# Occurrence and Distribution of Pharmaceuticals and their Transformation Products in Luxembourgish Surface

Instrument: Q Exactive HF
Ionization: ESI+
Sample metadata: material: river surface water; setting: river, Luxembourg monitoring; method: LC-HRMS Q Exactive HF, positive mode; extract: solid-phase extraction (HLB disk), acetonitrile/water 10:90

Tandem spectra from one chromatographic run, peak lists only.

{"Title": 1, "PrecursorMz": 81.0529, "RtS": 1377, "ms2": [[53.0389, 1], [54.0422, 1], [63.0067, 7], [64.0145, 2], [64.9858, 1], [65.9937, 19], [79.0543, 1], [81.0530, 100]]}

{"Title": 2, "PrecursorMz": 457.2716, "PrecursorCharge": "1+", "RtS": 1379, "ms2": [[69.9175, 15], [73.0626, 17], [74.9087, 13], [84.0876, 13], [236.0346, 13], [243.9517, 13], [249.1149, 15], [393.1184, 15], [457.2771, 100]]}

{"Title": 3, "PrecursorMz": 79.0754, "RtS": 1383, "ms2": [[61.0109, 34], [62.0187, 8], [62.9901, 3], [63.9979, 100]]}

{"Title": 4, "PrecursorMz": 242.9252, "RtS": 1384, "ms2": [[59.9390, 18], [69.0092, 20], [69.9370, 16], [72.0762, 18], [82.9187, 20], [90.1255, 20], [104.0954, 21], [106.9507, 100], [209.0358, 37], [209.0455, 31]]}

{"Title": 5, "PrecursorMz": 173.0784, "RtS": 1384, "ms2": [[116.9664, 6], [130.9821, 9], [144.9977, 10], [156.9976, 6], [159.0134, 100], [173.0788, 73]]}

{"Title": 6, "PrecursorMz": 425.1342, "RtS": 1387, "ms2": [[207.0629, 4], [281.1364, 18], [309.1313, 6], [322.3109, 3], [357.1472, 100], [365.1937, 61]]}

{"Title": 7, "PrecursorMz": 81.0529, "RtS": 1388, "ms2": [[54.0422, 1], [63.0067, 6], [64.0145, 2], [65.9937, 21], [79.0545, 1], [81.0530, 100]]}

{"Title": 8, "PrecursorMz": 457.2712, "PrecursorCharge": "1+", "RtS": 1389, "ms2": [[68.9539, 68], [153.8145, 66], [224.8551, 88], [233.0920, 84], [249.1141, 100], [331.7162, 80], [439.2469, 80]]}

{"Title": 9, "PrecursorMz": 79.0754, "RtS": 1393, "ms2": [[61.0109, 33], [62.0187, 8], [62.9901, 4], [63.9979, 100]]}

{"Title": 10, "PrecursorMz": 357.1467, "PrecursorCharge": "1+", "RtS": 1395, "ms2": [[59.0416, 1], [76.9839, 1], [90.9265, 1], [97.0805, 1], [208.9980, 2], [285.1301, 1], [285.8356, 1], [353.8817, 1], [357.1475, 100]]}

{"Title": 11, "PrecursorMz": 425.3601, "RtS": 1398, "ms2": [[207.0630, 3], [281.1362, 13], [309.1309, 3], [322.3104, 2], [327.1417, 2], [357.1473, 43], [365.1938, 34], [369.1524, 2], [425.3605, 100]]}

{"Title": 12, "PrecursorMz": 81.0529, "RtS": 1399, "ms2": [[54.0422, 1], [63.0066, 7], [64.0145, 1], [64.9859, 1], [65.9937, 18], [79.0543, 1], [81.0530, 100]]}

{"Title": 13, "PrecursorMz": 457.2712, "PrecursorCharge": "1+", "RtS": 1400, "ms2": [[74.9840, 15], [302.8299, 14], [317.8635, 14], [457.2777, 100]]}

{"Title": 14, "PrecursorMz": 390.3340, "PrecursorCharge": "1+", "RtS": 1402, "ms2": [[358.1499, 5], [360.3240, 100]]}

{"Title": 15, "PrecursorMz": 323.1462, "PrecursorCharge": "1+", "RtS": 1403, "ms2": [[62.9819, 3], [108.0175, 3], [229.2590, 3], [323.1457, 100]]}

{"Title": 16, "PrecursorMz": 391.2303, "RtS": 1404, "ms2": [[56.0754, 1], [62.9819, 1], [63.0450, 1], [64.9775, 1], [76.0128, 1], [78.9142, 1], [80.9743, 1], [149.0236, 1], [165.8870, 1], [261.1111, 1], [356.0628, 1], [361.3268, 10], [391.2306, 100]]}

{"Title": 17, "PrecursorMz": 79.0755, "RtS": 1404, "ms2": [[61.0109, 34], [62.0187, 9], [62.9901, 4], [63.9979, 100]]}

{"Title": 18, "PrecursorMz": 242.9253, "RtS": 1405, "ms2": [[50.0784, 13], [106.9508, 100], [166.1843, 12]]}

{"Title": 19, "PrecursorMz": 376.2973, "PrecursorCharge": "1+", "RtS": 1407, "ms2": [[57.9758, 75], [82.8864, 100], [99.9538, 74], [100.1311, 90], [103.9249, 76], [132.8727, 76], [146.8458, 94], [149.9200, 80], [211.2307, 85]]}

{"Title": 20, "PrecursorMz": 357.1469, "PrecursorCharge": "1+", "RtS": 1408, "ms2": [[80.8753, 1], [113.9793, 1], [209.7896, 1], [267.7460, 1], [271.2914, 1], [328.2974, 1], [337.7125, 1], [338.3192, 1], [357.1476, 100]]}

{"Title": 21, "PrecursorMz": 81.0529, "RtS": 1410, "ms2": [[53.0389, 1], [54.0422, 1], [63.0067, 6], [64.0145, 1], [64.9859, 1], [65.9937, 17], [79.0544, 2], [81.0530, 100]]}

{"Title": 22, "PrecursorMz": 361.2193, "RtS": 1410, "ms2": [[54.0171, 1], [94.0653, 1], [129.0184, 1], [181.8171, 1], [199.8988, 1], [239.1662, 1], [317.9488, 1], [320.9467, 1], [361.2195, 100]]}

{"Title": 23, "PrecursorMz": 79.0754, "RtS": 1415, "ms2": [[61.0109, 33], [62.0187, 8], [62.9901, 4], [63.9979, 100]]}

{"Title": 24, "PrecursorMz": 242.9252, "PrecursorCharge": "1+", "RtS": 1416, "ms2": [[72.9999, 20], [106.9508, 100], [136.1608, 20], [152.8130, 19], [220.1788, 21]]}

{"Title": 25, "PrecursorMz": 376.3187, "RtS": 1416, "ms2": [[50.9237, 2], [58.9394, 2], [100.9063, 2], [128.9068, 2], [157.1221, 2], [288.9122, 2], [312.0761, 2], [376.3191, 100]]}

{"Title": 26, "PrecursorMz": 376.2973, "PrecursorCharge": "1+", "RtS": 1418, "ms2": [[73.8960, 74], [107.9331, 78], [134.0172, 90], [192.7906, 80], [212.9842, 100], [257.0703, 78], [259.8543, 75], [266.2604, 84]]}

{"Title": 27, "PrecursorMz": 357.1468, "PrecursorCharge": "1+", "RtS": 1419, "ms2": [[357.0142, 2], [357.0742, 2], [357.1083, 3], [357.1475, 100], [357.1885, 9], [357.2037, 5], [357.2252, 17], [357.2615, 59]]}

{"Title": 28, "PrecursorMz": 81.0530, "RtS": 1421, "ms2": [[53.0389, 1], [54.0423, 1], [63.0067, 5], [64.0145, 1], [65.9937, 17], [79.0544, 2], [81.0530, 100]]}

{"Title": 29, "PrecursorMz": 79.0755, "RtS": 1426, "ms2": [[61.0109, 33], [62.0187, 8], [62.9901, 4], [63.9979, 100]]}

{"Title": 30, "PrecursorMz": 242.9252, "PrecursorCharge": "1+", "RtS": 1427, "ms2": [[106.9509, 100], [239.1006, 11]]}
